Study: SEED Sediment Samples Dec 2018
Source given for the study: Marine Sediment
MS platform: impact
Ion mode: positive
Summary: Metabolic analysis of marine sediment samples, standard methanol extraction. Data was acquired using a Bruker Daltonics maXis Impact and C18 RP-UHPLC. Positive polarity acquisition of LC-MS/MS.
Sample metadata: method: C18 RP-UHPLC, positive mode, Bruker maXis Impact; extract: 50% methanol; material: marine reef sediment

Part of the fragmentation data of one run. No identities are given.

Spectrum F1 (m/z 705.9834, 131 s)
tall (50-100%)	644.010
medium (10-50%)	705.984, 645.020, 602.027

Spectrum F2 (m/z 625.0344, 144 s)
tall (50-100%)	622.029
medium (10-50%)	623.031, 540.006
short (0-10%)	558.016, 477.989

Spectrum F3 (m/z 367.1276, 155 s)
tall (50-100%)	321.122, 277.095, 233.069
medium (10-50%)	322.126, 251.080, 234.073, 207.053, 189.044, 181.038, 163.028, 145.017, 100.992
short (0-10%)	303.115, 295.106, 281.049, 278.096, 259.085, 225.063, 215.059, 188.917

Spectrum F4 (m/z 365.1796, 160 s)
tall (50-100%)	347.168
medium (10-50%)	365.181, 348.174
short (0-10%)	188.916

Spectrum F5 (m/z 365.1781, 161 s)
tall (50-100%)	365.178, 347.168
medium (10-50%)	348.172
short (0-10%)	363.180, 349.174

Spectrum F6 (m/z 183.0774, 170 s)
tall (50-100%)	163.027, 145.017, 100.991
medium (10-50%)	181.038, 161.064, 143.004, 139.051, 137.012, 126.044, 124.991, 119.001, 117.040, 98.975
short (0-10%)	161.012, 116.986, 113.034, 112.990, 104.031, 100.027, 97.969, 95.026, 82.981

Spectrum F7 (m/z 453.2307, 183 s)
tall (50-100%)	453.231, 435.222
medium (10-50%)	436.224
short (0-10%)	451.206, 409.171, 233.072

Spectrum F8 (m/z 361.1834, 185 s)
tall (50-100%)	361.184
short (0-10%)	188.920

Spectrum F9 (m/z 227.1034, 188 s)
tall (50-100%)	207.054, 189.043, 163.028, 161.064, 145.017, 100.991
medium (10-50%)	227.103, 205.090, 183.077, 181.040, 139.051, 119.002
short (0-10%)	225.065, 174.073, 152.059, 148.057, 143.001, 137.011, 126.043, 124.990, 117.039, 113.038

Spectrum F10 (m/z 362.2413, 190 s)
tall (50-100%)	362.241

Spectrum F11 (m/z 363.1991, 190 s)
tall (50-100%)	363.199
medium (10-50%)	362.242

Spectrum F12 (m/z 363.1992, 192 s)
tall (50-100%)	363.199
short (0-10%)	224.920

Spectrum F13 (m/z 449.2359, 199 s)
tall (50-100%)	449.234
short (0-10%)	133.085

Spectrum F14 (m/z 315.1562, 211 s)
tall (50-100%)	315.155, 233.070
medium (10-50%)	293.143, 277.096, 271.129, 251.079, 240.111, 218.098, 207.054, 205.091, 196.086, 189.044, 183.077, 174.073, 163.028, 161.065, 145.017, 139.051
short (0-10%)	259.085, 227.103, 181.037, 100.992

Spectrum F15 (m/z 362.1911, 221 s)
tall (50-100%)	362.190
medium (10-50%)	359.683, 233.069, 177.112, 133.086, 89.060
short (0-10%)	360.181, 359.182, 337.671, 331.172, 278.100, 277.095, 251.081, 234.075, 218.099, 207.054, 199.093, 189.044, 174.073, 163.026, 145.017, 144.077

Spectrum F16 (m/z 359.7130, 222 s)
tall (50-100%)	337.167, 277.093, 196.085, 189.044, 133.085
medium (10-50%)	321.121, 315.162, 295.104, 251.083, 233.072, 161.066, 145.015, 89.060

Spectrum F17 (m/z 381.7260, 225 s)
tall (50-100%)	277.097, 233.070, 133.086, 89.061
medium (10-50%)	365.147, 359.682, 359.183, 337.168, 321.122, 303.111, 262.126, 251.078, 240.111, 218.098, 207.053, 205.091, 196.085, 189.043, 177.113, 174.071, 163.027, 145.016

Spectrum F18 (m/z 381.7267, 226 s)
tall (50-100%)	177.111, 133.084, 89.061
medium (10-50%)	359.178, 337.170, 287.146, 233.069, 218.097, 205.085, 196.081, 189.042, 102.069, 73.030

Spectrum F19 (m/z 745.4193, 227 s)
tall (50-100%)	745.419
short (0-10%)	705.982

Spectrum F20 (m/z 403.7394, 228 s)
tall (50-100%)	177.112, 133.086, 89.060
medium (10-50%)	381.699, 381.195, 321.123, 277.097, 251.079, 240.111, 233.069, 218.098, 207.053, 196.086, 189.043, 174.071, 161.064, 144.077
short (0-10%)	365.151, 262.123, 227.103, 221.136, 134.088

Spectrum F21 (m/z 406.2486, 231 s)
tall (50-100%)	133.086, 89.061
medium (10-50%)	177.114, 124.081, 102.068, 87.045, 80.056, 73.029
short (0-10%)	146.093, 134.089, 131.072, 90.063, 74.033

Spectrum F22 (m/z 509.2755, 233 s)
tall (50-100%)	509.275
medium (10-50%)	506.266
short (0-10%)	507.272, 506.767, 493.260, 484.759, 481.263, 450.245, 449.236, 437.234, 405.208, 394.211, 393.210, 361.184, 349.181, 305.158, 261.134, 233.071, 177.111, 144.077, 133.087, 89.060

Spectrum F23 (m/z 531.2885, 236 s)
tall (50-100%)	531.288
short (0-10%)	529.785, 529.281, 528.780, 528.279, 526.289, 525.289, 493.262, 482.268, 481.262, 449.238, 437.237, 405.209, 393.209, 361.185, 349.182, 305.158, 277.097, 261.130, 177.113, 133.086, 89.060

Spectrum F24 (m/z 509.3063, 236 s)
tall (50-100%)	472.757, 472.256
medium (10-50%)	473.259, 133.086, 102.068, 89.060
short (0-10%)	488.227, 473.758, 277.095, 177.111, 145.087, 117.090, 87.045

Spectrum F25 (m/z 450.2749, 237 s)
tall (50-100%)	133.086, 89.061
medium (10-50%)	177.111, 124.082, 102.068, 87.045, 80.055, 73.030
short (0-10%)	155.099, 146.095, 134.090, 131.071, 115.076, 111.073, 90.064

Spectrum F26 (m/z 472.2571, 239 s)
tall (50-100%)	133.086, 89.060
medium (10-50%)	472.258, 177.112, 124.080, 102.068, 87.045, 80.055, 73.030
short (0-10%)	175.095, 155.098, 146.094, 134.090, 131.071, 111.074, 90.063

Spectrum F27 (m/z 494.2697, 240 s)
tall (50-100%)	494.270
short (0-10%)	492.265, 491.764, 491.261, 233.067, 221.137, 177.112, 166.090, 144.077, 133.086, 89.060

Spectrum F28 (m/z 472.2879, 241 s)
tall (50-100%)	133.085, 89.060
medium (10-50%)	177.112, 131.069, 124.080, 102.068, 73.029
short (0-10%)	159.103, 146.094, 134.089, 111.072, 87.045, 80.055

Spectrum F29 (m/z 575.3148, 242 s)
tall (50-100%)	575.314
short (0-10%)	573.812, 573.311, 572.805, 572.307, 569.317, 550.292, 537.292, 525.286, 493.264, 482.271, 481.262, 449.240, 438.241, 437.235, 393.206, 361.183, 305.158, 177.112, 144.076, 133.085, 89.060

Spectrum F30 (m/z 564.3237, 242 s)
tall (50-100%)	481.261, 437.234, 133.086, 89.060
medium (10-50%)	538.294, 537.287, 525.285, 494.266, 493.262, 482.263, 449.235, 405.208, 393.208, 361.188, 349.184, 305.156, 261.126, 177.111, 87.045
short (0-10%)	438.240, 145.089, 134.092

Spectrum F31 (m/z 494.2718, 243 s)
tall (50-100%)	133.085, 89.060
medium (10-50%)	177.112, 124.081, 102.068, 87.045, 80.056, 73.029
short (0-10%)	494.271, 221.134, 175.100, 155.099, 146.092, 134.090, 131.071, 115.074, 73.066

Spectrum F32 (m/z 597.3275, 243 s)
tall (50-100%)	597.327
short (0-10%)	595.322, 594.821, 594.319, 581.314, 569.314, 537.289, 526.292, 525.288, 493.265, 482.265, 481.263, 449.233, 437.235, 405.207, 393.211, 349.184, 261.130, 177.112, 144.076, 133.086, 89.061

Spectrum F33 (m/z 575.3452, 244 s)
tall (50-100%)	133.086, 89.060
medium (10-50%)	177.111, 101.061
short (0-10%)	221.136, 195.121, 189.110, 178.115, 155.099, 145.087, 134.091, 131.070, 90.064, 87.045, 73.029

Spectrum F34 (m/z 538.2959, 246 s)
tall (50-100%)	538.296
short (0-10%)	536.289, 535.792, 535.284, 221.138, 177.112, 166.090, 144.077, 133.086, 89.060

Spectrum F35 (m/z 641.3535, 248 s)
tall (50-100%)	641.353
short (0-10%)	639.346, 638.847, 638.344, 626.347, 625.338, 613.341, 581.310, 570.316, 569.313, 537.286, 525.288, 493.263, 481.261, 449.236, 437.233, 393.209, 349.183, 177.112, 144.077, 133.086, 89.060

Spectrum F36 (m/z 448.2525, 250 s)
tall (50-100%)	437.239, 405.205, 393.207, 233.068, 133.085, 89.060
medium (10-50%)	438.239, 361.180, 349.181, 277.098, 251.079, 233.106, 207.055, 189.046, 177.113, 163.025

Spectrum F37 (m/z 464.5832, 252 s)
tall (50-100%)	462.911, 449.236, 437.237, 277.097, 177.113, 133.086, 89.060
medium (10-50%)	405.208, 393.210, 361.183, 305.157, 251.081, 233.070, 189.041

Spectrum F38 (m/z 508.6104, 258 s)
tall (50-100%)	508.608
medium (10-50%)	506.937, 506.604, 493.263, 481.262, 437.234, 177.111, 133.086, 89.060
short (0-10%)	482.268, 449.237, 405.206, 393.211, 349.181, 261.131, 233.071, 221.137, 144.075, 131.070, 124.080

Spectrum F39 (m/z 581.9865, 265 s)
tall (50-100%)	581.986
medium (10-50%)	580.317, 579.978, 133.087
short (0-10%)	571.307, 569.312, 558.015, 537.289, 525.282, 481.263, 437.235, 393.205, 221.137, 177.112, 144.076, 89.060

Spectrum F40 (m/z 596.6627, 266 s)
tall (50-100%)	596.661
medium (10-50%)	594.992, 594.655, 89.060
short (0-10%)	577.310, 569.307, 537.283, 526.285, 525.290, 481.259, 437.234, 393.207, 177.113, 166.090, 144.077, 133.084

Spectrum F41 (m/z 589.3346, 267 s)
tall (50-100%)	133.085, 89.060
medium (10-50%)	569.319, 525.289, 431.175, 177.113, 145.088, 124.082, 102.068, 87.045, 80.054
short (0-10%)	537.283, 497.264, 481.263, 437.234, 425.158, 393.210, 221.136, 216.135, 210.147, 155.100, 90.064

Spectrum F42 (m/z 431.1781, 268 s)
tall (50-100%)	431.178
medium (10-50%)	287.063, 124.937
short (0-10%)	288.065, 185.115

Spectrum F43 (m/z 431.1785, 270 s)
tall (50-100%)	431.178
medium (10-50%)	287.063, 124.937
short (0-10%)	429.155, 288.064, 185.114

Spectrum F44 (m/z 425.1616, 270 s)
tall (50-100%)	425.159
medium (10-50%)	299.057, 281.048
short (0-10%)	369.099, 343.077, 325.066, 307.062, 293.114, 275.100, 237.102, 201.109, 198.965, 162.946

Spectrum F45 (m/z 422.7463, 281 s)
tall (50-100%)	215.127
medium (10-50%)	405.226, 216.130, 193.074, 177.089

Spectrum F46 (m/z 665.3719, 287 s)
tall (50-100%)	665.372
short (0-10%)	663.354, 623.036, 622.030, 229.144, 89.061

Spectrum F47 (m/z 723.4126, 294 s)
tall (50-100%)	723.415
medium (10-50%)	199.131
short (0-10%)	215.125, 200.139, 89.061

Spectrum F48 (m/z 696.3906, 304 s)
tall (50-100%)	696.390, 693.400
medium (10-50%)	694.408, 199.134
short (0-10%)	680.391, 613.346, 299.124, 243.161, 213.148

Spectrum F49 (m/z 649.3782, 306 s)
tall (50-100%)	649.376
medium (10-50%)	213.150
short (0-10%)	646.860

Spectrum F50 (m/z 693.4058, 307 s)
tall (50-100%)	693.400
medium (10-50%)	213.148
short (0-10%)	691.378

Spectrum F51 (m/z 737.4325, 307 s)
tall (50-100%)	737.429
short (0-10%)	735.406, 734.411, 213.148, 199.130

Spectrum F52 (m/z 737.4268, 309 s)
tall (50-100%)	737.429
short (0-10%)	214.150, 213.148, 133.088

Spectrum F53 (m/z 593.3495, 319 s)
tall (50-100%)	593.355
medium (10-50%)	591.373
short (0-10%)	133.089

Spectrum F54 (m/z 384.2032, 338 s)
tall (50-100%)	149.023
medium (10-50%)	284.164, 166.049, 148.040, 137.133, 121.030
short (0-10%)	285.168, 234.114, 225.107, 177.067, 165.065, 150.025, 138.134, 133.031, 95.086, 81.072

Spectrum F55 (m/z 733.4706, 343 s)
tall (50-100%)	733.470
medium (10-50%)	323.259
short (0-10%)	731.420, 730.428, 702.415, 377.183, 324.262, 89.062

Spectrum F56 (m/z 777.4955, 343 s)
tall (50-100%)	777.497
medium (10-50%)	323.259
short (0-10%)	775.485, 774.475, 745.944, 745.403, 324.263, 215.127, 199.138, 177.113

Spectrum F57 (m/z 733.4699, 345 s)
tall (50-100%)	733.471
medium (10-50%)	323.258
short (0-10%)	731.452, 730.428

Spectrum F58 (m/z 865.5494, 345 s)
tall (50-100%)	865.551
short (0-10%)	863.525, 862.526, 861.514, 833.340, 827.332, 324.256, 323.258, 322.880

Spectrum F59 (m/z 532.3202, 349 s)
tall (50-100%)	532.322
medium (10-50%)	323.259
short (0-10%)	530.807, 530.306, 324.263, 198.862, 121.099

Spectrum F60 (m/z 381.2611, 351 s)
tall (50-100%)	381.261
medium (10-50%)	171.063
short (0-10%)	173.078, 149.021

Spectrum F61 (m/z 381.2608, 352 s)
tall (50-100%)	381.261
medium (10-50%)	171.062, 105.034
short (0-10%)	379.239, 258.184, 173.077, 172.064, 149.024, 138.134, 137.133, 134.059, 129.051, 122.062, 106.038, 95.087

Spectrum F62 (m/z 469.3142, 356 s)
tall (50-100%)	469.313
medium (10-50%)	467.298, 259.115, 215.090
short (0-10%)	365.267, 321.238, 262.130, 261.131, 260.116, 216.092, 173.078, 171.064

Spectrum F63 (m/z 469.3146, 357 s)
tall (50-100%)	469.314
medium (10-50%)	467.295, 259.115, 215.090
short (0-10%)	217.103, 132.987
